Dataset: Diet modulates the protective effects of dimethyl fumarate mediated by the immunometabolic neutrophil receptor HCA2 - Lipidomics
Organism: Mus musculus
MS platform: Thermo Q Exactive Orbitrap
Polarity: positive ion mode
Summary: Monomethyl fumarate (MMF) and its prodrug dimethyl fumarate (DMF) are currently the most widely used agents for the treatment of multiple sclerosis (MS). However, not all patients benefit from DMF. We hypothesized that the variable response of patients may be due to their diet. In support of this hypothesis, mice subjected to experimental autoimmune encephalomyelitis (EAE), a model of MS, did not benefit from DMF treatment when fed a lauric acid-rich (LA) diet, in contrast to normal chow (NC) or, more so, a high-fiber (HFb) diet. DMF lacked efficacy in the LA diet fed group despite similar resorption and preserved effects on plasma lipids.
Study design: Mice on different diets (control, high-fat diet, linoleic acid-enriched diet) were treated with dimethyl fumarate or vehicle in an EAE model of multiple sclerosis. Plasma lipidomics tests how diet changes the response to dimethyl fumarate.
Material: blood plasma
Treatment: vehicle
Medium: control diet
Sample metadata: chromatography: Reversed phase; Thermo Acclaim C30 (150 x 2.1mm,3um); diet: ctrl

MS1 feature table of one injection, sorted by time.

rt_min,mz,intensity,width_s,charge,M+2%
22.06,697.670,1.5e6,8,-,-
22.06,1961.865,1.5e6,26,-,-
22.06,886.861,1.3e6,11,-,-
22.06,1974.873,1.2e6,11,-,-
22.06,1355.315,1.1e6,8,-,-
22.06,992.866,1.1e6,11,-,-
22.06,1047.985,9.8e5,11,-,-
22.06,973.855,8.3e5,14,-,-
22.06,1297.164,5.7e5,11,-,-
22.10,948.896,9.6e6,11,1,22
22.10,974.912,8.0e6,14,1,-
22.10,922.881,7.5e6,11,1,21
22.10,1000.927,5.3e6,14,1,-
22.10,860.844,3.1e6,11,1,-
22.10,970.917,2.7e6,20,1,-
22.10,834.828,2.1e6,11,-,-
22.10,953.851,1.7e6,9,1,-
22.10,927.834,1.3e6,12,-,-
22.10,947.840,1.1e6,23,-,-
22.10,865.800,1.0e6,14,-,-
22.10,994.920,8.8e5,17,-,-
22.10,1026.944,6.2e5,23,-,-
22.10,605.551,5.2e5,14,-,-
22.10,1557.303,4.4e5,14,-,-
22.16,619.603,1.1e7,12,1,-
22.16,897.826,8.6e6,12,1,21
22.16,944.902,8.5e6,12,1,-
22.16,949.857,4.0e6,14,1,-
22.16,645.619,3.0e6,20,1,-
22.16,979.868,1.9e6,12,1,-
22.16,975.872,9.1e5,23,1,-
22.16,1005.883,8.5e5,12,-,-
22.16,901.860,7.8e5,14,-,-
22.16,922.790,7.3e5,73,-,-
22.16,880.748,7.0e5,38,-,-
22.20,923.842,7.9e6,14,1,-
22.20,866.856,6.9e6,12,-,-
22.20,621.619,6.0e6,12,1,11
22.20,1481.270,2.2e6,20,1,53
22.20,1533.300,1.2e6,20,1,55
22.20,873.823,1.1e6,28,-,-
22.20,1040.960,1.0e6,14,1,-
22.20,1185.073,8.4e5,29,1,-
22.20,874.856,7.9e5,15,-,-
22.20,848.844,7.2e5,12,-,-
22.20,1486.226,6.3e5,20,-,-
22.20,1133.044,6.2e5,9,-,-
22.20,944.848,5.4e5,17,-,-
22.20,1376.303,5.2e5,12,-,-
22.20,879.816,5.0e5,15,1,-
22.20,1538.257,3.9e5,12,-,-
22.20,1559.320,3.3e5,14,-,-
22.25,988.929,1.0e7,14,1,-
22.25,962.913,9.4e6,12,1,25
22.25,936.898,7.8e6,14,1,20
22.25,1014.944,4.9e6,14,1,-
22.25,1350.286,2.5e6,12,1,25
22.25,967.868,2.4e6,12,-,-
22.25,993.884,2.3e6,14,1,15
22.25,1354.236,2.1e6,17,1,53
22.25,941.853,1.9e6,14,-,-
22.25,1507.285,1.8e6,20,1,54
22.25,1019.899,1.2e6,12,1,-
22.25,1066.975,1.1e6,11,1,-
22.25,1455.260,1.0e6,12,1,-
22.25,2006.847,7.0e5,14,1,-
22.25,663.630,6.4e5,20,-,-
22.25,1513.247,5.9e5,12,-,-
22.25,999.874,4.7e5,12,-,-
22.25,338.342,2.5e5,134,-,-
22.30,1980.836,1.1e7,9,1,106
22.30,1975.885,1.1e7,9,1,99
22.30,670.651,6.2e6,11,1,-
22.30,1306.243,5.9e6,9,-,-
22.30,675.606,3.3e6,14,1,-
22.30,607.603,1.7e6,14,-,-
22.30,906.887,1.6e6,11,1,-
22.30,911.842,9.8e5,11,1,-
22.30,996.933,9.4e5,20,1,-
22.30,958.919,7.8e5,11,1,-
22.30,633.618,6.9e5,14,1,-
22.30,920.775,5.1e5,51,-,-
22.30,1348.192,4.4e5,11,1,-
22.35,1263.191,5.3e6,9,1,-
22.35,673.651,1.3e6,30,1,-
22.35,932.903,1.3e6,14,1,-
22.35,880.871,1.2e6,11,1,-
22.35,1028.960,1.2e6,14,1,-
22.35,862.861,9.9e5,14,1,-
22.35,885.827,9.3e5,11,-,-
22.35,888.877,8.1e5,14,1,-
22.35,1269.148,6.0e5,11,-,-
22.35,635.635,5.9e5,11,-,-
22.35,1092.992,5.6e5,11,1,-
22.35,937.858,5.5e5,14,1,-
22.35,1054.977,4.5e5,14,1,-
22.35,1495.291,3.4e5,17,1,-
22.35,893.833,3.0e5,14,-,-
22.35,1469.271,2.8e5,14,1,-
22.39,950.914,2.9e6,11,1,21
22.39,976.929,2.9e6,14,1,25
22.39,1002.945,1.9e6,16,1,-
22.39,1342.240,1.6e6,11,1,60
22.39,1338.287,1.2e6,11,1,-
22.39,955.869,7.5e5,14,1,-
22.39,1080.996,7.3e5,11,1,-
22.39,981.883,6.9e5,17,1,-
22.39,1994.850,6.3e5,14,-,-
22.39,1996.859,5.6e5,11,-,-
22.39,1007.901,5.5e5,14,1,-
22.39,836.846,4.9e5,11,1,-
22.39,867.817,4.5e5,11,-,-
22.39,920.849,4.4e5,24,1,-
22.39,929.893,2.9e5,13,-,-
22.44,920.905,7.1e6,11,1,23
22.44,925.860,5.3e6,13,1,20
22.44,647.636,4.2e6,14,1,-
22.44,972.935,2.6e6,16,1,-
22.44,977.891,1.2e6,13,1,-
22.44,1510.310,9.1e5,14,1,-
22.44,675.666,8.0e5,13,1,-
22.44,1484.296,7.7e5,11,1,-
22.44,903.879,5.4e5,8,1,-
22.44,1536.328,5.1e5,16,1,-
22.44,1515.266,4.1e5,11,1,-
22.44,1458.277,3.9e5,19,-,-
22.44,998.950,3.8e5,21,-,-
22.44,1119.010,3.4e5,12,1,-
22.44,841.800,3.3e5,11,-,-
22.44,1489.251,3.2e5,10,1,-
22.44,946.790,2.8e5,48,-,-
22.44,901.732,2.4e5,60,-,-
22.49,621.621,6.0e6,10,1,11
22.49,946.920,4.2e6,16,1,25
22.49,894.890,4.1e6,10,1,19
22.49,899.845,4.1e6,12,1,-
22.49,951.876,2.8e6,18,1,24
22.49,649.651,1.8e6,12,1,-
22.49,1068.996,1.1e6,16,1,-
22.49,1073.952,3.6e5,13,1,-
22.49,877.865,3.5e5,7,-,-
22.53,990.948,2.8e6,11,1,26
22.53,1095.011,2.3e6,8,1,30
22.53,1016.963,1.7e6,16,1,-
22.53,1042.979,1.6e6,14,1,-
22.53,995.903,9.2e5,11,1,21
22.53,1099.967,7.3e5,10,1,-
22.53,1047.934,5.4e5,14,1,-
22.56,964.932,2.0e6,13,1,24
22.56,969.888,6.7e5,10,1,22
22.56,1021.919,6.3e5,16,1,-
22.56,661.651,2.4e5,18,-,-
22.60,934.922,6.2e5,12,1,-
22.60,939.877,5.9e5,12,1,23
22.63,1331.258,1.8e6,9,1,54
22.63,913.862,7.8e5,9,1,20
22.63,1083.013,6.5e5,12,1,-
22.63,635.637,6.2e5,9,1,-
22.63,908.906,5.6e5,11,1,24
22.63,1336.211,4.3e5,8,1,65
22.63,960.938,3.6e5,14,1,24
22.63,1171.044,3.0e5,9,1,-
22.63,965.892,2.9e5,14,1,-
22.63,1087.967,2.6e5,12,1,29
22.66,1056.995,8.1e5,12,1,-
22.66,1004.963,6.1e5,12,1,27
22.66,1121.027,4.4e5,13,1,-
22.66,1061.950,3.3e5,12,1,-
22.66,1009.919,2.4e5,12,1,-
22.69,1109.027,8.2e5,10,1,-
22.69,1113.982,3.0e5,10,1,-
22.69,983.901,2.4e5,11,1,-
22.72,978.947,6.9e5,10,1,19
22.72,1030.979,5.2e5,17,1,-
22.74,953.892,2.0e6,9,1,22
22.74,675.668,1.1e6,9,1,-
22.74,1000.968,3.8e5,13,1,-
22.74,1147.042,2.9e5,14,1,-
22.76,1097.027,2.5e6,9,1,32
22.76,948.937,2.4e6,9,1,24
22.76,974.953,1.2e6,14,1,25
22.76,1044.995,7.9e5,16,1,-
22.76,316.189,4.5e5,141,-,-
22.79,649.652,2.1e6,9,1,11
22.79,927.876,1.9e6,10,1,23
22.79,922.921,1.7e6,8,1,23
22.79,979.908,9.0e5,14,1,23
22.79,1101.982,8.6e5,9,1,31
22.81,1071.011,2.2e6,12,1,28
22.81,1075.966,8.5e5,10,1,32
22.81,1018.979,7.0e5,13,1,29
22.81,677.683,3.8e5,10,1,-
22.81,1023.934,3.0e5,12,1,24
22.84,1123.042,2.1e6,10,1,32
22.84,1127.997,7.4e5,10,1,33
22.87,992.963,7.0e5,10,1,25
22.87,1049.950,2.7e5,18,1,-
22.87,997.918,2.7e5,10,1,-
22.90,877.730,5.7e5,92,1,-
22.90,1059.011,5.1e5,15,1,-
22.90,962.953,3.3e5,10,1,23
22.93,1111.042,8.9e5,9,1,32
22.93,1115.998,3.4e5,10,1,-
22.93,1400.323,2.9e5,9,1,-
22.96,1085.027,1.0e6,12,1,31
22.96,1089.982,4.0e5,10,1,28
22.96,941.892,3.3e5,8,1,-
22.96,1032.995,3.3e5,12,1,29
22.96,936.937,2.8e5,8,1,31
22.96,1149.057,2.7e5,13,1,-
23.06,1073.026,1.1e6,11,1,28
23.06,976.968,6.3e5,9,1,26
23.06,981.923,5.5e5,11,1,28
23.06,1077.982,4.1e5,11,1,27
23.06,1273.110,2.6e5,11,1,41
23.09,1125.057,2.4e6,10,1,33
23.09,1130.012,9.0e5,10,1,30
23.09,904.749,2.4e5,93,-,-
23.11,1099.042,2.2e6,11,1,34
23.11,1103.997,9.3e5,11,1,32
23.11,1047.010,5.6e5,11,1,25
23.11,677.684,5.4e5,11,1,14
23.14,955.906,6.5e5,10,1,27
23.14,950.952,6.0e5,10,1,23
23.16,1151.073,4.4e5,9,1,-
23.20,1020.994,4.7e5,10,1,28
23.25,1087.042,3.9e5,11,1,34
23.27,1113.058,5.1e5,14,1,36
23.27,1061.026,2.8e5,12,1,28
23.27,1139.073,2.7e5,9,1,42
23.37,1127.073,8.5e5,15,1,33
23.40,1101.057,8.4e5,10,1,32
23.40,1106.013,4.3e5,9,1,30
23.42,1153.088,4.4e5,10,1,35
23.42,1132.028,3.8e5,15,1,34
23.45,1075.041,3.6e5,12,1,30
23.77,1129.088,2.5e5,10,1,39
24.00,786.603,4.9e5,6,1,-
24.39,874.787,7.3e6,6,1,-
24.39,876.801,5.1e6,6,1,18
24.39,872.771,3.8e6,6,1,-
24.39,900.802,3.7e6,6,1,-
24.39,902.818,3.1e6,6,1,-
24.39,898.787,3.0e6,6,1,-
24.39,369.352,2.7e6,6,1,-
24.39,879.742,2.5e6,6,1,-
24.39,690.620,2.2e6,6,1,14
24.39,881.757,1.7e6,6,1,23
24.39,695.575,1.5e6,6,1,14
24.39,922.787,1.5e6,6,1,-
24.39,786.602,1.5e6,6,1,28
24.39,896.770,1.3e6,6,1,-
24.39,877.727,1.3e6,6,1,-
24.39,905.758,1.3e6,6,1,-
24.39,848.771,1.1e6,6,1,-
24.39,924.800,1.1e6,6,1,-
24.39,903.744,1.1e6,6,1,-
24.39,926.818,9.5e5,6,1,-
24.39,920.772,8.6e5,6,1,-
24.39,846.755,8.5e5,6,1,-
24.39,714.620,7.5e5,6,1,-
24.39,850.786,7.4e5,6,1,18
24.39,928.833,7.2e5,6,1,-
24.39,671.575,7.1e5,6,1,11
24.39,666.619,6.9e5,6,1,8
24.39,870.756,6.3e5,6,1,-
24.39,948.802,6.0e5,6,-,-
24.39,950.815,5.1e5,6,-,-
24.39,901.731,4.9e5,6,1,-
24.39,927.743,4.6e5,6,1,-
24.39,853.726,4.5e5,6,1,-
24.39,577.520,4.4e5,6,-,-
24.39,575.503,4.3e5,6,1,-
24.39,946.785,4.3e5,6,1,-
24.39,758.570,4.3e5,6,1,-
24.39,929.757,4.2e5,6,1,-
24.39,719.575,3.8e5,6,1,15
24.39,829.799,3.8e5,6,1,-
24.39,925.728,3.7e5,6,1,-
24.39,930.849,3.0e5,6,1,-
24.39,953.757,2.9e5,6,1,-
24.39,601.520,2.7e5,6,1,-
24.39,909.785,2.7e5,6,-,-
24.39,810.602,2.7e5,6,1,-
24.39,894.755,2.4e5,6,-,-
24.39,851.711,2.4e5,6,1,-
24.72,874.787,3.6e6,6,1,-
24.72,876.801,2.2e6,6,1,-
24.72,872.772,1.9e6,6,1,-
24.72,900.802,1.8e6,6,1,-
24.72,898.787,1.5e6,6,1,-
24.72,902.817,1.3e6,6,-,-
24.72,880.746,8.1e5,6,-,-
24.72,877.727,7.7e5,6,1,-
24.72,922.787,7.6e5,6,1,-
24.72,896.770,6.3e5,6,1,-
24.72,924.798,6.0e5,6,1,-
24.72,848.771,6.0e5,6,1,-
24.72,903.743,5.9e5,6,1,-
24.72,920.772,4.8e5,6,1,-
24.72,786.602,4.3e5,6,1,-
24.72,926.818,4.3e5,6,1,-
24.72,577.519,4.0e5,6,1,-
24.72,906.761,3.8e5,6,-,-
24.72,601.519,3.7e5,6,1,-
24.72,948.803,3.7e5,6,1,-
24.72,575.503,3.6e5,6,1,-
24.72,846.756,3.2e5,6,1,-
24.72,946.785,3.0e5,6,1,-
24.72,927.742,2.9e5,6,1,-
24.72,928.832,2.8e5,6,1,-
24.72,901.730,2.6e5,6,1,-
24.72,950.815,2.5e5,6,-,-
24.72,929.757,2.5e5,6,1,-
24.72,870.757,2.3e5,6,1,-
25.37,1501.420,3.8e5,10,1,70
28.14,874.787,6.2e5,5,1,-
28.14,872.772,3.0e5,5,1,-
28.14,900.803,2.9e5,5,1,-
28.14,898.788,2.4e5,5,1,-
30.68,876.801,5.0e5,5,1,24
30.68,874.786,4.5e5,8,1,-
30.68,881.757,3.3e5,5,1,23
30.68,879.742,2.8e5,8,1,-
30.68,695.574,2.8e5,5,1,-
30.68,900.803,2.6e5,8,1,-
30.93,874.786,5.8e5,5,1,-
30.93,876.801,4.7e5,5,1,21
30.93,900.802,3.2e5,5,1,-
30.93,872.771,3.0e5,5,1,-
30.93,879.741,2.9e5,5,1,-
30.93,695.574,2.5e5,5,1,-
30.93,898.788,2.4e5,5,1,-
31.50,874.786,4.2e5,7,1,-
31.50,876.801,3.4e5,7,1,20
34.04,493.480,2.6e5,878,-,-
34.44,758.569,4.0e5,5,1,-
34.44,786.601,4.0e5,5,-,-
34.44,760.584,2.8e5,5,-,-
35.46,521.512,2.4e5,873,-,-
35.82,874.785,4.0e5,5,1,-
35.82,876.799,3.4e5,5,1,23
35.82,900.801,2.6e5,5,1,-
36.48,580.585,3.4e5,430,-,-
36.48,636.647,2.3e5,389,-,-
36.51,608.616,2.8e5,423,-,-
36.56,464.464,5.5e5,439,-,-
36.56,492.496,5.0e5,438,-,-
36.56,524.522,4.4e5,427,1,-
36.58,552.553,4.9e5,443,-,-
36.58,520.527,2.5e5,401,-,-
36.71,1002.844,4.4e5,10,1,-
36.75,566.888,8.3e5,10,1,-
36.75,634.875,8.1e5,10,1,-
36.75,852.853,8.1e5,10,1,-
36.75,920.840,8.0e5,10,1,-
36.75,702.862,7.9e5,10,1,-
36.75,716.878,7.8e5,10,1,-
36.75,988.828,7.8e5,8,1,-
36.75,430.913,7.4e5,8,1,-
36.75,784.865,7.4e5,10,1,-
36.75,498.900,7.2e5,8,1,-
36.75,256.299,7.1e5,10,1,-
36.75,838.837,7.0e5,8,1,-
36.75,580.903,6.9e5,10,-,-
36.75,1056.815,6.8e5,8,1,-
36.75,648.891,6.8e5,10,1,-
36.75,770.849,6.5e5,8,1,-
36.75,444.928,6.4e5,10,1,-
36.75,906.824,6.3e5,10,1,-
36.75,974.812,5.9e5,8,1,-
36.75,1124.803,5.6e5,8,1,-
36.75,512.916,5.6e5,10,1,-
36.75,1042.799,4.8e5,8,1,-
36.75,1192.790,4.3e5,8,1,-
36.75,866.868,4.2e5,10,1,-
36.75,934.857,4.1e5,10,1,-
36.75,1110.786,3.7e5,8,1,-
36.75,1070.832,3.6e5,10,1,-
36.75,1260.777,3.0e5,8,1,-
36.75,1138.819,3.0e5,8,1,-
36.75,730.894,2.8e5,10,-,-
36.75,798.881,2.8e5,10,-,-
36.75,662.906,2.7e5,10,-,-
36.75,594.919,2.7e5,10,-,-
36.75,1178.773,2.6e5,8,-,-
36.75,1206.807,2.5e5,8,1,-
36.79,331.045,5.0e5,8,-,-
36.79,353.027,3.3e5,6,-,-
